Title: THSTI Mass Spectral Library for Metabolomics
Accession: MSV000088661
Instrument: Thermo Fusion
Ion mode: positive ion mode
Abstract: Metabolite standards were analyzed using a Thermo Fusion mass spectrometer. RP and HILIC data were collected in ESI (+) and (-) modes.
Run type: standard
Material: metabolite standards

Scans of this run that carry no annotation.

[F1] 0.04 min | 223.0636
| m/z | rel. int. |
|---|---|
| 173.5255 | 100 |
| 209.0136 | 70 |
| 173.5164 | 36 |
| 55.1419 | 18 |
| 96.2260 | 18 |
| 119.6413 | 17 |
| 88.4572 | 17 |
| 159.9734 | 17 |
| 196.3926 | 17 |
| 67.2762 | 16 |
| 57.3362 | 16 |
| 99.8012 | 15 |

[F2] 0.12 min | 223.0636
| m/z | rel. int. |
|---|---|
| 209.0128 | 100 |
| 197.8012 | 34 |
| 217.7928 | 31 |
| 158.1542 | 30 |
| 149.0243 | 30 |
| 207.8216 | 30 |
| 111.8480 | 28 |

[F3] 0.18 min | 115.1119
| m/z | rel. int. |
|---|---|
| 91.0582 | 100 |
| 96.9958 | 14 |
| 90.9484 | 13 |
| 95.0165 | 9 |
| 81.0006 | 9 |
| 108.9588 | 7 |
| 61.0913 | 6 |
| 51.9841 | 5 |

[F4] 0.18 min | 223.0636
| m/z | rel. int. |
|---|---|
| 209.0136 | 100 |
| 50.0639 | 20 |
| 193.8797 | 20 |
| 193.9475 | 19 |

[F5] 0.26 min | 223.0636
| m/z | rel. int. |
|---|---|
| 209.0129 | 100 |
| 114.0967 | 52 |
| 128.1541 | 50 |
| 97.1018 | 45 |
| 71.0884 | 44 |

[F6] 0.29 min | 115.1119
| m/z | rel. int. |
|---|---|
| 91.0582 | 100 |
| 90.9485 | 24 |
| 96.9957 | 17 |
| 81.0009 | 9 |
| 95.0166 | 9 |
| 108.9592 | 7 |
| 92.0573 | 6 |
| 67.0700 | 5 |

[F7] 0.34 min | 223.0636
| m/z | rel. int. |
|---|---|
| 209.0135 | 100 |
| 138.9626 | 20 |
| 174.9441 | 19 |
| 76.0072 | 18 |
| 188.9408 | 17 |
| 208.8539 | 15 |

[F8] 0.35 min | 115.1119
| m/z | rel. int. |
|---|---|
| 91.0576 | 100 |
| 90.9485 | 21 |
| 95.0165 | 10 |
| 81.0009 | 10 |
| 96.9956 | 9 |
| 74.9745 | 5 |
| 71.1032 | 5 |

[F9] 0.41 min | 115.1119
| m/z | rel. int. |
|---|---|
| 91.0582 | 100 |
| 96.9960 | 20 |
| 90.9482 | 13 |
| 95.0165 | 12 |
| 81.0009 | 10 |
| 108.9590 | 6 |
| 93.0372 | 5 |
| 91.9482 | 5 |

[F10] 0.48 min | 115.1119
| m/z | rel. int. |
|---|---|
| 91.0582 | 100 |
| 90.9485 | 30 |
| 95.0166 | 11 |
| 81.0007 | 10 |
| 96.9960 | 8 |
| 108.9588 | 7 |
| 92.0576 | 6 |

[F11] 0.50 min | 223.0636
| m/z | rel. int. |
|---|---|
| 209.0131 | 100 |
| 84.9605 | 85 |
| 148.8995 | 19 |
| 138.8712 | 19 |
| 91.0580 | 18 |
| 124.9037 | 18 |

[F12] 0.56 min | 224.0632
| m/z | rel. int. |
|---|---|
| 173.5256 | 100 |
| 173.5161 | 34 |
| 209.0133 | 13 |
| 196.9196 | 9 |
| 198.6214 | 8 |
| 54.8209 | 8 |
| 100.2001 | 8 |
| 63.7209 | 7 |
| 67.6564 | 7 |
| 80.6979 | 7 |
| 153.3783 | 7 |

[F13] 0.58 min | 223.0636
| m/z | rel. int. |
|---|---|
| 209.0135 | 100 |
| 91.0581 | 33 |
| 205.1647 | 23 |
| 149.1444 | 19 |
| 74.0364 | 16 |

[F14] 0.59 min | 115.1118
| m/z | rel. int. |
|---|---|
| 91.0582 | 100 |
| 90.9484 | 18 |
| 96.9958 | 14 |
| 95.0166 | 12 |
| 81.0009 | 8 |
| 103.9572 | 5 |

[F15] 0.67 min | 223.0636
| m/z | rel. int. |
|---|---|
| 209.0134 | 100 |
| 169.9342 | 22 |
| 160.9991 | 20 |
| 94.9430 | 20 |
| 99.9615 | 19 |

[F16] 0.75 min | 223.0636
| m/z | rel. int. |
|---|---|
| 209.0134 | 100 |
| 207.7693 | 27 |
| 149.0253 | 24 |
| 173.0307 | 23 |

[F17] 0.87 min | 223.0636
| m/z | rel. int. |
|---|---|
| 209.0132 | 100 |
| 168.0085 | 29 |
| 75.0549 | 28 |
| 91.0579 | 25 |
| 78.9901 | 23 |

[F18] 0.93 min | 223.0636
| m/z | rel. int. |
|---|---|
| 173.5190 | 100 |
| 209.0134 | 90 |
| 79.1145 | 20 |
| 77.6890 | 18 |
| 67.6357 | 18 |
| 51.7404 | 18 |
| 147.5134 | 17 |
| 88.1547 | 17 |

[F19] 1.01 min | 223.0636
| m/z | rel. int. |
|---|---|
| 209.0125 | 100 |
| 91.0582 | 64 |
| 137.8693 | 59 |
| 206.0998 | 53 |
| 58.9696 | 51 |

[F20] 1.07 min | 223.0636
| m/z | rel. int. |
|---|---|
| 209.0131 | 100 |
| 132.9605 | 19 |
| 208.1065 | 18 |
| 214.1328 | 16 |
| 91.0584 | 14 |

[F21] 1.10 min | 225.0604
| m/z | rel. int. |
|---|---|
| 173.5243 | 100 |
| 158.8929 | 7 |
| 197.5478 | 7 |
| 106.8346 | 6 |
| 194.7024 | 6 |
| 110.2073 | 6 |
| 95.6757 | 6 |
| 152.5337 | 6 |
| 74.1751 | 6 |
| 163.5297 | 6 |
| 157.3073 | 6 |
| 180.1556 | 6 |
| 55.4886 | 6 |
| 60.3735 | 6 |
| 94.3126 | 5 |

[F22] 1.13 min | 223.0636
| m/z | rel. int. |
|---|---|
| 173.5270 | 100 |
| 173.5174 | 83 |
| 209.0132 | 66 |
| 107.7052 | 15 |
| 77.3302 | 12 |
| 199.5459 | 12 |
| 65.1726 | 12 |
| 117.4675 | 12 |
| 199.4496 | 12 |
| 184.0850 | 11 |
| 62.2335 | 11 |
| 76.1781 | 11 |
| 187.4552 | 11 |

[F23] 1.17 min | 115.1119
| m/z | rel. int. |
|---|---|
| 91.0582 | 100 |
| 90.9483 | 25 |
| 95.0166 | 14 |
| 96.9960 | 12 |
| 108.9591 | 8 |
| 81.0007 | 8 |
| 92.0578 | 8 |
| 92.0615 | 7 |
| 78.0207 | 6 |
| 56.0233 | 5 |

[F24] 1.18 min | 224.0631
| m/z | rel. int. |
|---|---|
| 173.5243 | 100 |
| 209.0130 | 23 |
| 65.5874 | 14 |
| 63.1216 | 13 |
| 61.1575 | 13 |
| 85.8038 | 13 |
| 109.2149 | 12 |
| 127.2021 | 12 |
| 57.6921 | 12 |
| 208.0496 | 12 |

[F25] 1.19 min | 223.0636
| m/z | rel. int. |
|---|---|
| 173.5226 | 100 |
| 209.0135 | 63 |
| 139.5506 | 19 |
| 63.2392 | 18 |
| 196.5806 | 18 |
| 124.4865 | 17 |
| 102.0876 | 17 |
| 168.2456 | 17 |
| 70.3609 | 17 |
| 143.1898 | 16 |
| 147.2492 | 16 |
| 70.5966 | 15 |
| 147.3819 | 14 |
| 51.4300 | 14 |
| 174.4466 | 14 |
| 62.8216 | 14 |
| 88.5549 | 14 |

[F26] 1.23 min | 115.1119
| m/z | rel. int. |
|---|---|
| 91.0582 | 100 |
| 96.9960 | 19 |
| 95.0166 | 15 |
| 90.9484 | 10 |
| 108.9588 | 7 |
| 75.9683 | 5 |
| 93.0372 | 5 |
| 81.0011 | 5 |
| 83.0823 | 5 |
| 50.9296 | 5 |
| 107.9753 | 4 |
| 66.9798 | 4 |

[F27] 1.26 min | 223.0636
| m/z | rel. int. |
|---|---|
| 209.0134 | 100 |
| 80.0802 | 27 |
| 186.0184 | 25 |
| 212.0125 | 25 |
| 86.0470 | 22 |

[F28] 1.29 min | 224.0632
| m/z | rel. int. |
|---|---|
| 173.5262 | 100 |
| 209.0134 | 33 |
| 106.5652 | 21 |
| 92.8587 | 18 |
| 200.7149 | 17 |
| 84.6216 | 17 |
| 84.2244 | 16 |
| 77.9378 | 16 |
| 51.4706 | 16 |
| 55.4003 | 16 |
| 90.2381 | 16 |
| 74.3947 | 15 |
| 73.8266 | 14 |
| 51.3556 | 13 |

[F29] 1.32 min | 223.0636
| m/z | rel. int. |
|---|---|
| 209.0134 | 100 |
| 155.8627 | 27 |
| 100.1232 | 26 |
| 154.9648 | 26 |
| 108.9678 | 25 |

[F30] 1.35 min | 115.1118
| m/z | rel. int. |
|---|---|
| 91.0582 | 100 |
| 90.9484 | 19 |
| 95.0166 | 12 |
| 96.9958 | 10 |
| 81.0010 | 6 |
| 92.0577 | 6 |
| 77.9143 | 6 |
| 101.0955 | 5 |
| 92.0614 | 5 |
| 75.9481 | 4 |
